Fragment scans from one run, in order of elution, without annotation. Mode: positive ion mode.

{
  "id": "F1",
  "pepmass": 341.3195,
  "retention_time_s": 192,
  "peaks": [[324.304, 25.1], [323.217, 25.1], [296.299, 6.0], [236.941, 10.7], [229.040, 26.4], [214.954, 5.1], [179.004, 18.7], [171.054, 18.3], [167.091, 13.5], [165.066, 9.0], [161.131, 17.7], [152.064, 56.0], [91.055, 41.6], [59.063, 100.0]]
}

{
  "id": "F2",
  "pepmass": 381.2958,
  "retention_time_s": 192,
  "peaks": [[381.298, 100.0], [364.328, 6.7], [364.308, 6.7], [321.017, 2.1], [320.997, 2.1], [320.987, 6.3], [260.956, 28.3], [258.948, 7.5], [251.053, 7.4], [239.004, 18.1], [216.941, 10.3], [172.952, 4.6], [172.943, 3.7], [59.060, 2.7]]
}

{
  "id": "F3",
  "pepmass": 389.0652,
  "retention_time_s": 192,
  "peaks": [[389.066, 7.0], [371.055, 21.1], [195.036, 100.0], [152.988, 2.2], [134.979, 4.1], [116.968, 29.3]]
}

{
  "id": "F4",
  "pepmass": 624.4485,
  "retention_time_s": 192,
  "peaks": [[624.442, 62.5], [607.419, 15.3], [431.387, 100.0], [429.380, 2.4], [165.091, 35.3]]
}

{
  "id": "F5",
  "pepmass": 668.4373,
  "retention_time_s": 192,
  "peaks": [[650.389, 56.7], [324.227, 100.0], [310.213, 78.3], [309.220, 13.0], [217.016, 32.7], [195.041, 20.7], [165.091, 38.0], [59.061, 17.1]]
}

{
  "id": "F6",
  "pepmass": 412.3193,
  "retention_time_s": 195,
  "peaks": [[412.315, 3.6], [395.388, 3.5], [395.259, 3.7], [394.375, 5.4], [394.273, 2.8], [394.047, 2.8], [352.313, 29.7], [352.036, 4.6], [330.243, 8.5], [311.008, 2.2], [293.001, 9.8], [275.258, 14.8], [232.984, 12.4], [218.021, 100.0], [217.018, 89.0], [151.026, 2.1], [150.033, 2.6], [149.025, 4.8], [148.889, 4.1], [107.072, 2.8], [100.112, 12.9], [83.090, 2.1]]
}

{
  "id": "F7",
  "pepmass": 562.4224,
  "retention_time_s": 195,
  "peaks": [[562.422, 100.0], [560.638, 2.4], [545.258, 1.6], [503.224, 1.5], [502.314, 1.3], [502.272, 2.6], [502.222, 1.3], [502.182, 1.7], [443.258, 1.6], [431.258, 1.6], [383.238, 1.3], [368.288, 7.9], [367.282, 3.5], [309.216, 2.2], [218.020, 19.9], [217.017, 64.5], [184.073, 3.1], [104.109, 6.1]]
}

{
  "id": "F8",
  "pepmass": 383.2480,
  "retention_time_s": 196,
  "peaks": [[341.239, 15.8], [323.225, 100.0]]
}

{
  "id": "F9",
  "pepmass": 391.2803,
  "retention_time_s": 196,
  "peaks": [[391.283, 31.7], [374.309, 5.5], [374.295, 5.5], [373.055, 3.6], [356.297, 19.6], [356.277, 7.1], [350.311, 34.0], [331.255, 8.6], [331.235, 5.1], [331.041, 8.6], [314.283, 23.4], [286.893, 4.8], [279.153, 4.7], [207.093, 2.7], [197.053, 5.9], [197.039, 14.3], [196.048, 13.2], [196.031, 2.6], [195.045, 2.6], [195.035, 11.8], [177.086, 3.8], [167.033, 13.4], [149.024, 100.0], [118.060, 3.1], [117.050, 11.7], [116.966, 5.6], [114.957, 2.0], [71.089, 7.1], [59.063, 3.6]]
}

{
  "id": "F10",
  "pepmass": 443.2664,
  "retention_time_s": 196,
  "peaks": [[443.269, 41.8], [383.248, 26.6], [341.234, 15.3], [327.218, 3.3], [324.225, 4.4], [323.226, 100.0], [309.210, 36.5]]
}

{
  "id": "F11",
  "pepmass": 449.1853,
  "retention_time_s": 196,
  "peaks": [[449.190, 36.9], [407.257, 5.8], [389.296, 2.8], [389.259, 31.7], [372.099, 5.6], [367.286, 100.0], [361.097, 4.1], [315.225, 9.0], [243.028, 2.2], [243.015, 12.0], [195.035, 6.0], [147.023, 8.8], [129.014, 2.2], [117.013, 5.7], [111.117, 2.0], [104.995, 5.6], [59.063, 3.3]]
}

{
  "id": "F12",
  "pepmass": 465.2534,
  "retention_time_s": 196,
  "peaks": [[465.259, 8.3], [430.266, 2.8], [423.243, 13.3], [423.230, 3.7], [405.229, 100.0], [383.264, 5.3], [383.245, 15.3], [341.248, 4.6], [341.229, 4.2], [323.224, 40.3], [180.981, 2.4], [98.971, 2.7]]
}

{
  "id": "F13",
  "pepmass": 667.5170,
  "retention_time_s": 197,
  "peaks": [[667.515, 100.0], [665.368, 1.5], [649.502, 1.0], [625.514, 1.0], [607.498, 26.3], [383.251, 7.9], [341.234, 4.9], [327.220, 2.3], [324.225, 1.2], [323.227, 30.2], [309.212, 18.6], [219.173, 0.9], [88.076, 0.7]]
}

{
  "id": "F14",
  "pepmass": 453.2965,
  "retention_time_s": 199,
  "peaks": [[453.303, 18.2], [436.367, 9.9], [435.284, 50.6], [327.309, 41.2], [327.291, 100.0], [259.065, 86.7], [239.146, 12.5], [217.032, 2.8], [217.017, 18.0], [71.086, 4.8], [59.065, 2.9], [57.075, 9.7]]
}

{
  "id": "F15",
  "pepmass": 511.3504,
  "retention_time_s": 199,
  "peaks": [[511.354, 100.0], [494.396, 10.7], [493.352, 8.6], [451.288, 12.3], [390.978, 10.5], [331.216, 15.8], [195.041, 10.1], [185.078, 2.6], [184.072, 9.2], [166.167, 2.5], [59.063, 25.7]]
}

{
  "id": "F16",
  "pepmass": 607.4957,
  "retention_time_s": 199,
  "peaks": [[607.497, 70.0], [590.471, 2.1], [549.345, 4.6], [547.261, 3.3], [547.235, 6.3], [547.164, 2.6], [485.226, 4.3], [473.211, 2.5], [413.285, 2.3], [413.267, 4.0], [341.237, 10.8], [323.227, 100.0]]
}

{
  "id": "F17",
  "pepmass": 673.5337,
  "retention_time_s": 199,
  "peaks": [[673.538, 47.9], [631.512, 2.1], [613.499, 5.7], [548.016, 2.1], [389.266, 6.2], [367.284, 13.8], [329.244, 100.0]]
}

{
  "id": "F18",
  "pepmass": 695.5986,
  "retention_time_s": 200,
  "peaks": [[695.608, 7.6], [635.519, 2.5], [635.487, 7.8], [635.459, 17.7], [580.545, 46.4], [501.387, 7.3], [411.048, 31.4], [351.310, 100.0], [351.178, 4.3], [329.259, 4.3], [329.242, 2.9], [308.928, 2.3], [217.017, 15.9], [184.070, 4.6], [59.064, 10.2]]
}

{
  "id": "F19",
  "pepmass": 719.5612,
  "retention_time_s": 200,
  "peaks": [[719.559, 100.0], [675.511, 1.3], [673.532, 1.3], [659.285, 12.0], [633.295, 2.6], [599.270, 3.8], [391.216, 2.1], [375.001, 2.0], [253.086, 1.6], [239.004, 3.2], [184.073, 16.2]]
}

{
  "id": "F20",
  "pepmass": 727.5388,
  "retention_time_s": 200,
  "peaks": [[727.547, 8.6], [667.518, 100.0], [607.502, 17.7], [443.268, 19.6], [383.247, 5.6], [341.240, 2.2], [327.221, 3.7], [323.227, 14.9], [309.210, 14.4]]
}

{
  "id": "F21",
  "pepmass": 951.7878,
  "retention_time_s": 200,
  "peaks": [[951.783, 19.1], [891.772, 9.3], [891.750, 4.5], [667.520, 100.0], [607.543, 3.7], [607.492, 10.9], [323.227, 7.0], [309.213, 5.7]]
}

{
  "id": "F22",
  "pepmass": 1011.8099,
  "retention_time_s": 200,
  "peaks": [[1011.796, 43.9], [951.805, 10.2], [951.758, 4.0], [951.732, 3.5], [727.555, 11.7], [727.451, 4.1], [667.521, 100.0], [653.507, 2.4], [401.260, 2.3], [309.219, 4.1]]
}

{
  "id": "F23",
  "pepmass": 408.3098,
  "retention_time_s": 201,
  "peaks": [[408.308, 57.3], [391.349, 4.3], [391.280, 2.4], [373.317, 2.1], [362.301, 20.5], [334.308, 2.5], [294.175, 2.4], [266.174, 27.1], [250.177, 100.0], [249.170, 2.6], [248.165, 5.6], [236.163, 2.8], [222.183, 4.0], [221.175, 79.2], [220.169, 9.3], [206.151, 8.9], [195.122, 4.6], [192.137, 6.5], [178.120, 8.7], [164.105, 6.1], [150.090, 5.7], [149.023, 8.3], [136.076, 3.8], [122.056, 3.3], [94.027, 7.1], [81.020, 15.3]]
}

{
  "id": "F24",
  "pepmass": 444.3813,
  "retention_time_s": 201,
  "peaks": [[444.379, 100.0], [384.253, 3.6], [342.241, 2.1], [324.228, 13.8], [323.223, 2.8], [310.217, 2.1], [59.063, 72.9]]
}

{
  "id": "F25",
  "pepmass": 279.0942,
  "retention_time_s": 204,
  "peaks": [[279.092, 100.0], [237.093, 1.2], [237.065, 1.4], [219.091, 4.3], [219.053, 10.7], [219.017, 4.9], [205.090, 2.7], [201.046, 41.0], [196.920, 1.1], [183.034, 1.7], [177.041, 3.9], [177.008, 4.2], [173.051, 5.6], [171.039, 1.4], [159.032, 19.8], [158.996, 45.0], [149.023, 27.1], [128.061, 1.1], [121.028, 1.1], [116.989, 1.6], [98.976, 53.3], [93.035, 1.2], [77.040, 1.3], [54.988, 1.3]]
}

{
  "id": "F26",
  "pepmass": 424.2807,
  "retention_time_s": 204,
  "peaks": [[424.277, 58.3], [407.383, 17.4], [407.351, 25.2], [407.334, 13.0], [407.319, 5.8], [407.257, 5.8], [406.791, 2.9], [406.270, 23.1], [389.242, 17.0], [383.254, 2.8], [341.239, 5.3], [341.228, 11.9], [323.228, 100.0], [297.274, 2.5], [266.143, 12.9], [239.152, 20.6], [239.144, 4.4], [237.151, 19.6], [149.019, 3.5], [133.089, 19.0], [121.111, 3.2], [89.066, 2.7]]
}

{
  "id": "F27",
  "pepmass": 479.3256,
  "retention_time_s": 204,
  "peaks": [[479.332, 100.0], [461.379, 32.5], [443.372, 16.5], [396.978, 11.2], [356.067, 16.9], [314.993, 30.9], [314.979, 4.0], [195.032, 16.5], [165.067, 4.3], [59.063, 58.9]]
}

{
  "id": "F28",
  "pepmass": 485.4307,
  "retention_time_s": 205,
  "peaks": [[485.436, 65.2], [485.424, 26.1], [468.364, 4.4], [468.342, 13.1], [468.313, 8.8], [439.390, 8.5], [439.371, 12.7], [386.396, 11.9], [382.362, 43.5], [354.281, 19.0], [326.289, 75.1], [324.236, 10.9], [268.300, 9.9], [214.997, 3.0], [172.989, 8.0], [172.079, 15.9], [168.103, 2.6], [100.112, 100.0], [86.099, 7.5], [55.056, 12.0]]
}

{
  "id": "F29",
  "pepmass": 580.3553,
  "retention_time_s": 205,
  "peaks": [[580.355, 20.1], [219.174, 5.3], [195.036, 100.0], [185.079, 3.5], [184.081, 2.8], [116.967, 8.2], [100.114, 14.7]]
}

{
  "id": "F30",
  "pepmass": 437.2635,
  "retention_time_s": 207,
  "peaks": [[437.267, 59.8], [420.336, 10.2], [420.310, 5.5], [420.283, 3.6], [419.238, 2.9], [402.339, 7.5], [396.281, 2.8], [395.192, 2.8], [395.060, 8.8], [384.318, 2.8], [377.221, 2.8], [377.199, 2.8], [377.068, 5.9], [377.052, 6.9], [376.997, 2.8], [376.955, 7.2], [355.262, 13.4], [323.124, 3.8], [317.018, 4.4], [316.986, 13.6], [314.987, 18.6], [314.851, 4.4], [295.198, 3.7], [279.232, 4.8], [274.977, 14.7], [272.915, 8.8], [256.965, 100.0], [243.115, 3.3], [237.151, 3.3], [214.958, 3.6], [209.157, 6.4], [153.087, 4.0], [149.021, 7.8], [123.082, 3.0], [100.112, 5.0], [59.063, 42.9]]
}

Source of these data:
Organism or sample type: Homo sapiens
Time: about 3 weeks, before tenth ECT
Material: blood plasma
Method: QTOF positive mode
Clinical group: treatment-resistant depression
Treatment: electroconvulsive therapy
Dataset: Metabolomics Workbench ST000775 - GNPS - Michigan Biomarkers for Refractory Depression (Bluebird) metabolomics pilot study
